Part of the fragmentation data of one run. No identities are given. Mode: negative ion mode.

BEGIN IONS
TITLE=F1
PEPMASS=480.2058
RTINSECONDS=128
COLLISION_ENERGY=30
78.962 8
172.011 22
283.258 100
423.287 79
436.289 35
END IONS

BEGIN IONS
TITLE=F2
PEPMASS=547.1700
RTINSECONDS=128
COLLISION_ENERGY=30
148.001 16
148.015 6
465.324 100
END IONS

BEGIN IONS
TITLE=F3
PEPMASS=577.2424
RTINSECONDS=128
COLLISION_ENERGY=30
156.064 2
243.076 2
253.092 19
299.041 19
339.079 70
393.234 12
462.285 17
462.303 57
486.233 3
490.307 4
513.235 36
550.317 68
577.243 100
END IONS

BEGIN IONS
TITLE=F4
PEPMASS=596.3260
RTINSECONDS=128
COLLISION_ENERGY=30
61.988 6
112.041 11
129.023 3
327.215 10
327.245 19
422.980 100
546.351 6
END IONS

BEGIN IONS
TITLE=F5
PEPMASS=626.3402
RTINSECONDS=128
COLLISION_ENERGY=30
327.233 78
532.171 100
END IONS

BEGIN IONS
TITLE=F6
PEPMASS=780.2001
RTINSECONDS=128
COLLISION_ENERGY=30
303.229 63
331.255 86
531.168 94
607.182 100
607.212 33
730.573 37
END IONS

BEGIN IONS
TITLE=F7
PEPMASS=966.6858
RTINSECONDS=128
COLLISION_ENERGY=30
172.002 27
754.583 14
780.555 100
892.650 46
906.499 31
906.558 31
948.544 71
966.686 48
END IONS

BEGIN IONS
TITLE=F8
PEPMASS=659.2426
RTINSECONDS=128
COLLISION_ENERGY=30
513.246 5
577.245 100
577.388 4
579.231 6
579.247 14
END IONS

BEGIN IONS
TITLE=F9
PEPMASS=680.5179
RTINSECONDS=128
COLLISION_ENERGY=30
377.249 9
577.248 10
653.500 100
659.503 4
680.508 64
END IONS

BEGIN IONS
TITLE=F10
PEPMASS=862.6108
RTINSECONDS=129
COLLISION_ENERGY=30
327.237 2
448.326 3
464.294 2
464.320 3
681.482 8
750.552 2
752.559 5
752.584 4
774.527 5
788.518 7
788.565 4
812.595 3
830.591 19
862.616 100
END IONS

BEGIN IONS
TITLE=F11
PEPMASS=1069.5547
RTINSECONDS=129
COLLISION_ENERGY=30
1069.562 100
END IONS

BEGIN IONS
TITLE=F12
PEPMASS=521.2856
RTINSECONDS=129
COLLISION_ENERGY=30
152.994 21
153.003 6
283.264 16
293.241 93
293.254 84
521.280 100
END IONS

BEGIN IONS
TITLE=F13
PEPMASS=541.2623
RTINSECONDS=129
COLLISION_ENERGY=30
75.010 3
161.133 4
179.061 4
253.093 29
287.168 12
305.175 100
541.267 5
END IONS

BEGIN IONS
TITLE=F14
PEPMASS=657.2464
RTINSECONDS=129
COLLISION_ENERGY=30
513.247 3
577.247 100
END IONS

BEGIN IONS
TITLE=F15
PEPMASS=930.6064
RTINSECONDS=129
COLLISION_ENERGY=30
283.245 2
303.234 4
327.233 16
397.122 3
415.152 2
464.298 3
750.545 47
811.515 9
856.580 100
856.630 7
930.611 17
END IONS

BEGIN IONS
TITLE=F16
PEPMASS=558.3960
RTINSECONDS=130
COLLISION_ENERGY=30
59.013 4
281.240 11
281.258 6
299.176 6
333.270 5
387.081 7
433.135 4
456.317 7
457.307 26
555.285 100
END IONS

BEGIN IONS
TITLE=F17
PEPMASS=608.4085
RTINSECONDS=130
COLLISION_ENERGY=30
59.013 7
61.987 3
162.048 3
331.267 6
464.303 13
489.334 24
507.333 100
531.176 16
532.170 87
534.375 11
536.201 8
558.302 29
581.319 6
END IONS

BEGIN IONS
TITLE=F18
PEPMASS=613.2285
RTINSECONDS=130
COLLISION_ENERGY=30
61.989 1
537.204 5
537.220 10
540.190 3
555.280 5
581.194 15
613.233 100
END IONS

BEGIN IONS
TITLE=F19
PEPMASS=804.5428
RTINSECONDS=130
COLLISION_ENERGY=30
281.252 3
303.228 3
335.215 3
716.452 5
722.500 4
722.517 7
730.575 100
752.558 22
754.555 9
754.584 2
772.522 7
786.569 3
804.541 55
END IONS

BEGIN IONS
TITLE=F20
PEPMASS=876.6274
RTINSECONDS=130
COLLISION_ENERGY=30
347.265 10
448.314 20
466.317 21
774.524 100
802.542 12
802.579 79
814.609 37
846.590 12
846.642 28
871.084 10
871.615 14
872.168 9
873.785 9
876.635 39
END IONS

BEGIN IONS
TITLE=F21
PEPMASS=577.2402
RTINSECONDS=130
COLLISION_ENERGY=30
59.014 3
243.176 2
253.089 8
281.167 5
299.043 15
339.083 11
390.186 9
462.302 29
478.306 3
486.225 21
513.241 42
550.308 27
550.350 5
577.246 100
END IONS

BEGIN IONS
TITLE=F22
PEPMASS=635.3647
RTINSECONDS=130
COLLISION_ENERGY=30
283.263 4
351.092 3
462.292 3
462.302 4
558.334 3
576.325 5
608.356 79
633.329 2
635.367 100
END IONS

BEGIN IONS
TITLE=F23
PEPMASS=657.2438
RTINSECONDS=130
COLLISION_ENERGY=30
577.245 100
657.251 3
END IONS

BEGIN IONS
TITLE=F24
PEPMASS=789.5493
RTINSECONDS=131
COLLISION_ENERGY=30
281.248 2
301.212 6
303.233 22
464.318 9
503.316 2
577.231 8
707.509 6
750.484 3
750.548 91
757.494 2
789.558 100
END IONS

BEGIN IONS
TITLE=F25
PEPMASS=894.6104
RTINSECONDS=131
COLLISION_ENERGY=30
409.302 5
721.497 12
748.526 5
773.508 4
778.527 4
778.570 27
819.580 4
820.592 100
820.633 20
832.575 4
832.615 9
852.598 6
852.649 4
894.599 17
END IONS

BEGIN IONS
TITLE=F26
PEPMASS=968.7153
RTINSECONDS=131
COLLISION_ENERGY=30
283.262 6
409.311 9
674.332 2
751.522 4
794.543 2
822.607 5
849.619 10
894.680 100
894.737 4
968.727 29
END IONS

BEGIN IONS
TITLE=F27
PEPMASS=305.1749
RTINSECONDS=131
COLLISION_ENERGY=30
304.813 100
END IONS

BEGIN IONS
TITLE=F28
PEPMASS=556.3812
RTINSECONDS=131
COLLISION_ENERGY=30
225.007 57
437.290 60
455.304 100
END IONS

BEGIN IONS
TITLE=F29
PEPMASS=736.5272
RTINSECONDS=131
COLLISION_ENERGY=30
303.230 28
403.264 1
450.272 1
450.305 8
690.272 1
736.536 100
END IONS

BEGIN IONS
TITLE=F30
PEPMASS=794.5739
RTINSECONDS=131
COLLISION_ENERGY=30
255.232 3
283.263 3
303.231 7
331.261 19
480.305 1
480.341 4
628.213 3
730.933 6
730.971 4
744.546 6
778.552 10
778.592 11
778.621 7
794.579 100
END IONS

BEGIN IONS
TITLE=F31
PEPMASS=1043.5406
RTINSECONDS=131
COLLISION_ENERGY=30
379.126 1
655.304 2
699.366 1
862.561 1
983.549 1
983.581 1
1040.190 1
1043.548 100
END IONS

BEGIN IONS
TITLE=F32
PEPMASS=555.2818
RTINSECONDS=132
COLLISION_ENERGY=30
225.007 1
555.285 100
END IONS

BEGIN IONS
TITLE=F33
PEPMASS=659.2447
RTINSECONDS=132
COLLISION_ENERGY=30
555.284 10
577.247 100
579.231 15
579.269 3
623.278 3
END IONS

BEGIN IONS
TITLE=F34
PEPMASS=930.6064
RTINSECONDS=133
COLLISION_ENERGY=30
327.234 17
750.537 3
811.523 7
856.576 100
930.617 21
END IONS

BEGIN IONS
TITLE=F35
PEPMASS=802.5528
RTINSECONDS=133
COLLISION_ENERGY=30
303.233 4
327.234 5
466.321 2
720.488 5
728.556 25
750.543 13
752.554 100
784.533 4
784.561 6
802.562 32
END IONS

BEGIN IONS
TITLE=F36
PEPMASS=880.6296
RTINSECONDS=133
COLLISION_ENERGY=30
327.229 2
733.508 2
760.525 2
780.591 26
805.603 3
806.604 100
818.613 5
854.633 3
880.617 4
END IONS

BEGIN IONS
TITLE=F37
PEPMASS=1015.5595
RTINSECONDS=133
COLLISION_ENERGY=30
273.183 2
301.212 16
379.118 9
397.133 23
415.143 7
653.308 10
653.326 3
671.313 3
671.339 3
681.311 2
681.344 7
699.360 100
757.302 2
955.542 42
END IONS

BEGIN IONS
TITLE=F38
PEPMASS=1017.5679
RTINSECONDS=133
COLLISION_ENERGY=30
275.200 11
301.214 23
379.123 12
397.135 18
415.149 3
655.321 12
655.339 22
673.346 12
681.351 34
681.402 5
699.364 18
700.373 2
957.561 100
957.601 4
END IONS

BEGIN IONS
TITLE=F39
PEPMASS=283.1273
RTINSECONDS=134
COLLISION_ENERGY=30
59.012 100
157.033 72
END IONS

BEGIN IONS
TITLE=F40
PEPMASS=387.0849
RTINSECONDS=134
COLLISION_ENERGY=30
59.014 100
60.992 21
61.991 21
98.021 11
166.021 21
180.031 65
226.073 61
END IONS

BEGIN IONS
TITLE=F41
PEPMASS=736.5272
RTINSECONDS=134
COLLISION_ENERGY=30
259.243 1
303.230 32
450.302 2
736.536 100
END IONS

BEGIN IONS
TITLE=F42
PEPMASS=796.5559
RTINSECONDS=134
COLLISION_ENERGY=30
331.249 3
333.263 1
377.247 1
719.512 2
722.506 1
722.526 1
723.537 1
737.536 3
764.540 1
769.547 14
778.572 3
778.613 2
796.562 100
END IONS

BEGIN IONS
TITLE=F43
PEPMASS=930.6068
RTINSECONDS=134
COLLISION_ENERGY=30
327.232 20
750.528 3
811.506 5
856.578 100
930.611 20
END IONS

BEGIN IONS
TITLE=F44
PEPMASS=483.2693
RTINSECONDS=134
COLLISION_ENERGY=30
152.995 5
239.250 4
255.230 100
483.265 32
END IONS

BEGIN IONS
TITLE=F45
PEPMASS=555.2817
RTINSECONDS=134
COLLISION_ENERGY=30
225.008 1
555.287 100
END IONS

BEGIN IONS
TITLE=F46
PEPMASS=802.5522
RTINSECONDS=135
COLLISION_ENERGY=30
720.494 3
728.562 18
750.523 6
750.553 4
752.561 100
784.535 3
802.558 16
END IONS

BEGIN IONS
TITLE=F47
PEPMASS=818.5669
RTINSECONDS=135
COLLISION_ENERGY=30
281.242 5
283.274 4
327.220 4
327.248 5
722.511 21
730.442 3
742.579 7
743.564 5
744.519 7
744.563 48
768.546 10
784.547 100
800.509 8
818.574 65
END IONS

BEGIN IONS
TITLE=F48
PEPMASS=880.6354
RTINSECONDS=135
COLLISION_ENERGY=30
733.524 2
759.532 2
790.496 2
790.555 2
806.608 100
818.612 3
880.629 12
END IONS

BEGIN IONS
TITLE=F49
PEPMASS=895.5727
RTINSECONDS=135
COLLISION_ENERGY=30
722.514 10
748.511 3
752.570 5
773.539 3
774.515 3
818.543 2
818.585 14
820.548 11
820.603 2
821.581 100
821.642 4
833.630 13
892.593 2
END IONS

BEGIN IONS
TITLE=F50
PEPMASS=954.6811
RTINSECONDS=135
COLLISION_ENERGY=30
141.054 30
331.265 10
722.507 10
749.500 7
749.534 15
778.555 15
780.593 100
780.629 20
821.592 38
954.681 30
END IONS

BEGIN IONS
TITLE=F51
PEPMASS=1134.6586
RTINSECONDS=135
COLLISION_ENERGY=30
722.511 17
749.532 11
750.538 100
750.561 51
750.814 2
752.536 5
780.604 15
END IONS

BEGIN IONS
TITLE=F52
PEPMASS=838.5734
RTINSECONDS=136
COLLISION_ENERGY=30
301.221 2
303.231 5
752.562 44
764.537 100
778.577 15
826.588 3
838.563 6
END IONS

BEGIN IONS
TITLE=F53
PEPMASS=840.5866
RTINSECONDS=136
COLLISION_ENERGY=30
303.230 3
766.548 100
778.562 3
779.585 2
780.593 25
790.527 4
790.552 4
END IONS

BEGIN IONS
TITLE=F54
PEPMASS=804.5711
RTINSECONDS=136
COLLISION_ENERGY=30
281.249 4
303.231 6
327.229 5
464.303 2
722.513 23
730.575 100
730.640 3
752.501 2
752.568 58
752.636 2
753.550 4
754.569 26
772.507 2
END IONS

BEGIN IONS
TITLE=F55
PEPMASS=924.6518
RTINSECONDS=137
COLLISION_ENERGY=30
141.054 10
157.126 5
750.533 29
750.552 100
752.564 34
820.567 48
820.604 57
826.599 12
850.610 52
850.636 85
906.532 19
906.575 25
924.656 38
END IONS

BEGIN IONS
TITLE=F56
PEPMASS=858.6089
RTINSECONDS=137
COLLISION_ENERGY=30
327.227 16
474.342 2
737.547 3
739.516 5
780.596 15
784.577 100
796.609 5
854.632 3
858.610 21
END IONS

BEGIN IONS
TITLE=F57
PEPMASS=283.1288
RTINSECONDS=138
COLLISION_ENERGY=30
59.014 9
59.019 14
112.073 6
114.089 7
140.075 43
158.081 100
193.098 34
END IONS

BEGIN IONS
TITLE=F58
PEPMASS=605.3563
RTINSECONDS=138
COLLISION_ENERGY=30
61.989 4
490.328 70
518.314 13
542.332 5
578.352 100
END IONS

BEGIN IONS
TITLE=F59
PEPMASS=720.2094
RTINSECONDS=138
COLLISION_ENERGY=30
257.226 10
301.217 100
418.274 4
436.283 22
END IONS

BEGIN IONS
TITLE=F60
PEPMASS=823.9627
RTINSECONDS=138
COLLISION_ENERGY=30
301.215 2
750.546 100
END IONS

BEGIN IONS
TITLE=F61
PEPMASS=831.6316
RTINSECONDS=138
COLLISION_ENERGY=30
61.989 10
684.485 9
710.522 26
750.517 8
750.552 28
754.559 11
755.568 7
757.544 6
757.598 92
769.568 8
769.601 16
779.555 7
779.574 14
781.600 100
END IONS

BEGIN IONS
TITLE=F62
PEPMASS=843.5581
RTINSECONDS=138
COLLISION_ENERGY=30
305.260 4
714.462 5
722.506 6
765.553 4
766.535 4
768.544 4
769.515 11
769.557 100
769.621 5
781.557 6
783.604 7
791.549 5
793.555 9
843.562 13
END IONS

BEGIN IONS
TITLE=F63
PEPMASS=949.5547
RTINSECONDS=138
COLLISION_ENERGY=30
303.228 2
721.494 4
721.507 3
722.514 100
723.533 4
END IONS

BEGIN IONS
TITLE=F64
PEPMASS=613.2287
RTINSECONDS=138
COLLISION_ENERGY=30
537.219 20
537.286 1
581.197 5
581.228 2
611.292 1
613.231 100
END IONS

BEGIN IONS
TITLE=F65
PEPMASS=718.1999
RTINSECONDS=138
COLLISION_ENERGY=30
301.210 82
701.488 75
701.537 100
END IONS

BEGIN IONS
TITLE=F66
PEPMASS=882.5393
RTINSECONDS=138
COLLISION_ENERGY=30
303.226 2
722.515 22
790.544 12
808.539 3
808.621 100
823.602 2
END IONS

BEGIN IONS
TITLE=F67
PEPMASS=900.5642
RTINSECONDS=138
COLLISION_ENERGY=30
720.499 100
722.483 6
722.511 16
750.541 7
752.556 5
779.547 6
807.614 5
808.577 10
808.627 17
826.627 14
838.653 10
END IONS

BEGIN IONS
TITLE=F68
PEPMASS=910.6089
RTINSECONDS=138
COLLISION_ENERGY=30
141.011 5
141.018 12
141.058 6
379.125 8
707.508 5
720.484 19
721.470 12
721.502 100
722.499 22
722.544 16
750.551 31
752.547 25
836.583 16
836.625 18
END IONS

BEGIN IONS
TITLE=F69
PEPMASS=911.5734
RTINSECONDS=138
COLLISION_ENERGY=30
303.230 2
720.505 4
721.506 2
722.513 100
751.548 4
END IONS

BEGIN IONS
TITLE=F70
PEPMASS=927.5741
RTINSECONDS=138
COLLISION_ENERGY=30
141.054 8
589.425 5
722.514 100
722.559 4
723.525 9
737.522 3
738.550 4
750.565 7
752.539 4
753.545 11
753.572 22
753.600 6
865.630 6
927.561 6
END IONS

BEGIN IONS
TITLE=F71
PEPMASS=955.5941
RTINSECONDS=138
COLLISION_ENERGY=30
188.060 9
273.194 11
301.219 59
303.236 15
379.125 32
397.139 37
415.137 18
699.369 41
722.483 9
722.513 100
722.541 29
723.504 29
750.555 75
955.588 41
END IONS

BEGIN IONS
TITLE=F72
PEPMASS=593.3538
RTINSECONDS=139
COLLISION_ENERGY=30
436.280 7
478.295 2
516.297 4
516.320 3
534.317 7
561.322 3
566.311 4
566.350 100
593.357 97
END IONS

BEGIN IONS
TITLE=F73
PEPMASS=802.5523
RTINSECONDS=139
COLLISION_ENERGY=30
279.228 2
303.232 2
724.532 4
728.560 70
740.563 2
750.542 21
752.562 100
784.551 3
802.554 17
END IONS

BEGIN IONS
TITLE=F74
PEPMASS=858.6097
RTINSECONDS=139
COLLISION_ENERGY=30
255.231 3
283.243 2
327.233 25
739.519 7
750.547 15
784.575 100
858.606 22
END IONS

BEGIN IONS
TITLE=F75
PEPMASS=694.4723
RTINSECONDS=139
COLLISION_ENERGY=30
275.193 14
275.206 7
303.224 8
303.237 5
620.394 9
694.480 100
END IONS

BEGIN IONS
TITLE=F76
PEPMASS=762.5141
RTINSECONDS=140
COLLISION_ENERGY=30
239.202 2
315.190 4
327.231 4
688.522 29
702.522 8
702.557 2
762.515 100
END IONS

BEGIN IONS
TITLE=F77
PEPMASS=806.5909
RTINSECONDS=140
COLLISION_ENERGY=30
282.250 5
405.273 6
685.517 16
686.528 8
724.510 8
724.528 10
729.573 10
731.580 11
732.578 100
744.585 16
754.570 20
756.590 20
796.577 9
806.587 32
END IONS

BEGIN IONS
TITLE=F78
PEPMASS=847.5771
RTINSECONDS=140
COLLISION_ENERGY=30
283.267 4
700.493 7
726.518 14
727.530 5
766.539 53
766.584 6
772.550 9
772.573 9
773.548 4
773.594 100
785.562 6
785.591 15
813.599 4
815.601 15
END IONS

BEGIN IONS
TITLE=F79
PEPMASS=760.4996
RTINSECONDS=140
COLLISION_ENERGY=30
120.011 3
253.216 2
282.242 3
283.266 1
301.224 6
327.233 2
436.295 2
555.266 1
615.477 3
686.443 4
686.513 4
700.518 3
742.212 4
760.506 100
END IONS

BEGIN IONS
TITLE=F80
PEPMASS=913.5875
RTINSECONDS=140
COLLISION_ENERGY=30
141.014 2
722.510 5
722.546 2
723.500 4
724.531 100
739.518 2
750.538 2
750.556 3
753.552 2
910.581 2
913.589 26
END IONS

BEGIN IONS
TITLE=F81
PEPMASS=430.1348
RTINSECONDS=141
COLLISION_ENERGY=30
59.015 3
65.999 18
89.026 14
97.030 13
101.023 4
112.042 100
113.029 3
125.025 9
160.041 8
167.038 3
179.057 7
204.033 8
END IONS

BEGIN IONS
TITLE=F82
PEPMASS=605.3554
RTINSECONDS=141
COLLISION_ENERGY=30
464.314 4
490.327 73
518.314 9
527.244 6
578.342 100
605.359 20
END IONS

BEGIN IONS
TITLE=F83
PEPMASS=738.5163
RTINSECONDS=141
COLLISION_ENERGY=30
255.227 3
275.201 13
277.213 2
301.210 3
303.228 2
303.243 3
480.311 4
531.163 4
553.365 1
555.262 4
555.288 5
664.447 9
736.144 2
738.517 100
END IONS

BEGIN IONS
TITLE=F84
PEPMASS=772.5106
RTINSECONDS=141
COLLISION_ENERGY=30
293.187 1
325.200 6
436.288 2
464.330 1
684.523 1
698.494 8
698.532 3
722.514 4
772.514 100
END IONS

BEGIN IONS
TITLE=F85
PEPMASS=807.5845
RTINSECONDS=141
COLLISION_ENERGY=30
61.988 22
276.209 23
686.489 15
686.526 62
687.520 17
726.535 38
726.571 29
730.568 35
733.523 31
733.560 100
733.586 65
745.598 78
757.589 61
807.588 84
END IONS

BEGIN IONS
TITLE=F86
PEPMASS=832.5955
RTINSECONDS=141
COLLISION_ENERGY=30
301.214 4
685.518 3
711.537 7
712.532 4
713.510 3
744.526 2
755.578 4
757.584 4
758.589 100
770.593 2
770.620 5
780.578 4
800.539 6
END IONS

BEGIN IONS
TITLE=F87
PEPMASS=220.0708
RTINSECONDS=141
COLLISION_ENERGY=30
61.990 64
148.052 57
205.127 100
END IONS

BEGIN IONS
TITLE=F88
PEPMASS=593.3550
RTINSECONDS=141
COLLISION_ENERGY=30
395.259 4
516.314 5
534.334 3
566.346 100
593.358 54
END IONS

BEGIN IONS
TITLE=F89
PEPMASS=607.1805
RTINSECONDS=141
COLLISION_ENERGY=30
61.988 4
492.333 9
492.353 6
505.185 3
531.171 100
531.232 4
535.189 3
563.191 6
563.215 3
566.354 10
580.326 7
580.345 4
580.367 8
593.349 4
END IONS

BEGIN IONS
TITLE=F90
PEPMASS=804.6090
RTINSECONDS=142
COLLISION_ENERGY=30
281.246 4
730.577 100
804.610 9
END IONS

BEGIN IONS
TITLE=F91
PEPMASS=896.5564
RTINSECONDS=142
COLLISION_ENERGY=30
331.262 8
725.444 18
743.468 3
770.581 9
771.497 6
802.530 3
804.500 3
804.524 6
819.965 5
822.531 6
822.606 100
834.584 5
844.595 5
844.636 3
END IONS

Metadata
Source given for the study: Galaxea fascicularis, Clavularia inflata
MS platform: ABI Sciex 6600 TripleTOF
Study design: Two symbiotic corals, the stony coral Galaxea fascicularis and the soft coral Clavularia inflata, were exposed to acute heat stress (33 °C for 72 h) or kept at 27 °C. Whole holobiont metabolomes were compared to identify lineage-specific thermal responses.
Run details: time: 72 h; material: whole coral holobiont; treatment: control (27 °C); method: HILIC, negative mode; chromatography: HILIC; ACQUITY UPLC BEH Amide (100 x 2.1mm,1.7um)
Dataset: Lineage-Specific Thermal Tolerance Mechanisms in Stony and Soft Corals: Insights from Photophysiology and Metabolomics
Repository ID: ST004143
